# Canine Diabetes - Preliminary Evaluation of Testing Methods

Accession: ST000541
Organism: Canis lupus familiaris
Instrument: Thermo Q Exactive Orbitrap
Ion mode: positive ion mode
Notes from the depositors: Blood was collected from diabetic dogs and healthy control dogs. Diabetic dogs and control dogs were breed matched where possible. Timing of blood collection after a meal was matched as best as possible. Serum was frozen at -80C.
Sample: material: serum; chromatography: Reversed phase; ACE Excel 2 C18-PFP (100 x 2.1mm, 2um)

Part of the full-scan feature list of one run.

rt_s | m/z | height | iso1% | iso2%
338 | 136.0613 | 2.3e5 | - | -
338 | 290.0853 | 3.4e5 | 12 | -
339 | 157.0969 | 2.7e5 | 8 | -
343 | 199.1073 | 3.3e5 | 10 | -
343 | 120.0387 | 3.0e5 | - | -
343 | 226.1545 | 2.4e5 | 12 | -
344 | 129.0440 | 3.4e5 | - | -
345 | 117.5360 | 2.9e5 | - | -
347 | 217.1906 | 1.8e5 | 12 | -
347 | 120.0236 | 4.0e5 | - | -
348 | 122.0191 | 5.7e5 | - | -
349 | 148.0183 | 1.8e5 | - | -
351 | 150.0140 | 5.9e5 | - | -
351 | 247.1283 | 6.8e5 | 11 | -
354 | 130.0079 | 3.2e5 | - | -
354 | 180.9894 | 2.0e5 | - | -
354 | 157.1697 | 5.7e5 | - | -
355 | 140.1431 | 2.9e5 | 10 | -
355 | 432.3900 | 2.2e5 | - | -
355 | 396.4132 | 5.6e5 | 14 | -
355 | 433.3838 | 2.6e5 | 28 | -
356 | 431.3868 | 8.3e5 | - | -
356 | 117.5360 | 1.9e5 | - | -
356 | 171.1125 | 4.9e5 | 10 | 4
356 | 203.0222 | 2.1e5 | - | -
356 | 129.0440 | 1.0e6 | - | -
357 | 227.1384 | 2.6e5 | 13 | -
357 | 120.0387 | 3.4e5 | - | -
358 | 230.1385 | 2.9e5 | 13 | -
358 | 189.1230 | 2.8e5 | - | -
359 | 89.5067 | 1.8e5 | - | -
361 | 158.0026 | 6.2e5 | - | -
363 | 90.0551 | 3.7e5 | - | -
364 | 99.0139 | 1.8e5 | - | -
365 | 307.0430 | 1.9e5 | - | -
365 | 559.1500 | 1.2e6 | 26 | 5
365 | 138.0427 | 6.6e5 | 3 | -
365 | 353.0394 | 2.8e5 | 13 | -
365 | 215.1385 | 2.2e5 | 14 | -
365 | 308.5740 | 1.9e5 | 29 | -
365 | 195.0473 | 1.8e5 | 18 | -
366 | 174.5341 | 8.7e5 | 13 | -
366 | 537.1680 | 6.3e5 | 30 | 7
366 | 163.0261 | 5.9e5 | 11 | -
366 | 332.2484 | 3.4e5 | 35 | -
366 | 314.1449 | 2.4e5 | 17 | -
366 | 154.0208 | 2.1e5 | 16 | -
366 | 257.0453 | 1.7e5 | - | -
366 | 328.1243 | 3.3e5 | 16 | -
366 | 133.0494 | 2.7e5 | - | -
366 | 100.0327 | 4.9e5 | - | -
366 | 162.0634 | 2.2e5 | - | -
366 | 430.1436 | 2.2e5 | 22 | -
366 | 408.1461 | 2.4e5 | - | -
366 | 157.0832 | 4.8e5 | 7 | -
366 | 248.1486 | 2.1e5 | - | -
367 | 122.5470 | 4.9e5 | - | -
368 | 96.5784 | 2.0e5 | - | -
368 | 238.1543 | 1.8e5 | 12 | -
368 | 234.1152 | 4.2e5 | 10 | -
368 | 130.0498 | 2.2e5 | - | -
369 | 199.1073 | 2.8e5 | - | -
369 | 200.1153 | 2.6e5 | - | -
369 | 92.5222 | 4.6e5 | - | -
371 | 230.1382 | 3.9e5 | 12 | -
371 | 144.1017 | 2.8e5 | - | -
371 | 171.1123 | 6.6e5 | 9 | 3
371 | 89.5067 | 4.0e5 | - | -
371 | 104.0302 | 2.5e5 | - | -
371 | 99.0138 | 2.3e5 | - | -
371 | 201.1230 | 1.9e5 | - | -
372 | 217.1904 | 5.2e5 | 12 | -
372 | 125.0595 | 1.8e5 | - | -
372 | 113.9636 | 6.3e5 | - | -
372 | 241.1539 | 8.9e5 | 12 | -
372 | 279.1001 | 3.9e5 | - | -
373 | 77.0381 | 3.7e5 | - | -
373 | 91.0533 | 2.6e5 | - | -
373 | 151.0393 | 1.8e5 | - | -
373 | 165.8625 | 3.2e5 | - | -
373 | 132.0034 | 3.3e5 | - | -
373 | 322.0543 | 3.2e5 | - | -
374 | 84.0637 | 4.1e5 | - | -
374 | 189.0700 | 2.7e5 | - | -
374 | 89.5067 | 5.2e5 | - | -
374 | 104.0616 | 2.8e5 | - | -
374 | 171.1024 | 1.0e6 | - | -
374 | 210.0505 | 3.5e5 | - | -
374 | 79.0539 | 3.5e5 | - | -
374 | 77.0382 | 6.9e5 | - | -
374 | 91.0535 | 5.8e5 | - | -
374 | 151.0345 | 2.6e5 | - | -
374 | 121.0773 | 2.3e5 | - | -
374 | 267.0762 | 2.3e5 | - | -
374 | 190.0853 | 2.1e5 | - | -
374 | 82.0222 | 1.9e5 | - | -
375 | 107.0488 | 8.6e5 | 4 | -
375 | 150.0633 | 3.2e5 | - | -
375 | 156.1374 | 3.5e5 | - | -
375 | 155.0797 | 2.0e5 | - | -
375 | 199.1077 | 1.8e5 | - | -
375 | 250.0379 | 9.1e5 | 17 | -
375 | 89.5067 | 5.7e5 | - | -
375 | 369.1107 | 2.0e5 | - | -
375 | 228.1705 | 2.2e5 | - | -
375 | 128.0702 | 2.1e5 | - | -
376 | 102.1276 | 7.0e5 | - | -
376 | 146.0812 | 2.5e5 | - | -
376 | 215.1021 | 2.0e5 | - | -
376 | 89.5066 | 5.2e5 | - | -
377 | 203.0522 | 1.9e5 | - | -
377 | 101.5276 | 2.2e5 | - | -
378 | 172.9561 | 2.3e5 | - | -
378 | 118.1225 | 5.5e5 | - | -
378 | 99.0138 | 2.5e5 | - | -
380 | 165.5654 | 2.4e5 | - | -
380 | 154.0573 | 2.3e5 | 17 | -
381 | 141.0531 | 4.7e5 | 6 | -
381 | 302.0975 | 3.2e5 | 13 | -
381 | 125.1072 | 2.5e5 | 10 | -
381 | 533.1595 | 1.3e6 | 24 | 5
381 | 511.1777 | 7.3e5 | 25 | 5
381 | 141.0423 | 3.0e5 | - | -
381 | 186.0505 | 2.8e5 | - | -
381 | 158.9610 | 1.2e6 | - | -
381 | 395.1528 | 5.1e5 | 21 | -
381 | 186.9559 | 2.9e5 | - | -
381 | 176.9716 | 1.9e5 | - | -
382 | 328.1381 | 2.9e5 | 17 | -
382 | 161.0918 | 4.3e5 | 8 | -
383 | 211.1072 | 1.4e6 | 10 | -
383 | 195.0648 | 2.5e5 | 12 | -
383 | 186.5704 | 1.9e5 | 25 | -
385 | 216.1226 | 3.8e5 | 10 | -
385 | 187.0531 | 2.5e5 | - | -
386 | 82.5371 | 6.6e5 | - | -
386 | 139.5309 | 2.3e5 | - | -
387 | 144.1017 | 1.8e5 | - | -
387 | 146.1173 | 1.4e6 | 8 | -
387 | 185.6264 | 2.7e5 | 17 | -
388 | 123.0803 | 3.4e5 | - | -
389 | 157.0833 | 1.3e6 | - | -
389 | 180.1015 | 2.4e5 | 14 | -
389 | 192.0651 | 1.2e6 | 9 | -
389 | 136.0756 | 3.6e5 | 9 | -
389 | 115.0389 | 1.9e5 | - | -
390 | 162.9977 | 4.5e5 | - | -
391 | 254.1605 | 4.8e5 | 13 | -
391 | 271.0894 | 2.2e5 | - | -
391 | 100.5100 | 2.0e5 | - | -
392 | 89.5067 | 6.2e5 | - | -
392 | 140.1068 | 1.8e5 | 11 | -
392 | 228.1202 | 3.4e5 | - | -
392 | 206.1383 | 2.2e5 | - | -
393 | 265.1210 | 2.5e5 | - | -
394 | 124.0868 | 2.0e5 | - | -
396 | 245.0948 | 2.0e5 | 12 | -
396 | 267.0767 | 3.3e5 | 12 | -
396 | 70.0125 | 1.2e6 | - | -
396 | 194.1172 | 1.4e6 | - | -
396 | 287.0730 | 4.6e5 | 12 | -
396 | 282.1177 | 1.9e5 | - | -
397 | 128.0543 | 2.2e5 | - | -
397 | 150.0491 | 2.2e5 | - | -
397 | 171.1125 | 1.3e6 | - | -
397 | 220.1174 | 1.2e6 | 9 | -
397 | 144.1017 | 5.6e5 | 8 | -
397 | 119.0491 | 4.2e5 | - | -
397 | 99.0804 | 2.4e5 | - | -
397 | 182.0921 | 2.1e5 | - | -
397 | 125.1072 | 1.8e5 | - | -
398 | 158.0809 | 1.1e6 | 9 | -
398 | 243.1334 | 3.3e5 | 12 | -
398 | 180.0628 | 2.1e5 | - | -
398 | 276.1436 | 2.0e5 | 16 | -
399 | 219.7115 | 1.0e6 | 29 | -
399 | 212.1488 | 7.2e5 | 9 | -
399 | 134.0446 | 2.4e5 | - | -
399 | 221.0915 | 3.4e5 | 10 | -
400 | 143.0393 | 4.4e5 | - | -
400 | 99.5123 | 4.2e5 | - | -
400 | 193.0967 | 4.9e5 | 12 | -
400 | 262.1643 | 4.3e5 | 15 | -
400 | 211.1072 | 4.5e5 | 10 | -
401 | 89.5067 | 7.2e5 | - | -
401 | 240.1201 | 2.1e5 | - | -
403 | 190.1434 | 1.9e5 | - | -
403 | 100.1120 | 3.1e5 | 10 | -
403 | 151.0612 | 4.1e5 | - | -
404 | 305.0849 | 6.5e5 | 11 | -
404 | 216.1226 | 6.2e5 | 12 | -
404 | 283.1030 | 3.5e5 | 12 | -
404 | 97.5144 | 3.4e5 | - | -
404 | 227.1021 | 7.0e5 | 11 | -
404 | 174.0547 | 1.8e5 | - | -
404 | 173.1282 | 1.8e5 | - | -
404 | 144.1017 | 1.8e5 | - | -
405 | 133.5441 | 2.5e5 | - | -
405 | 100.0757 | 2.4e5 | - | -
405 | 240.1013 | 2.1e5 | 17 | -
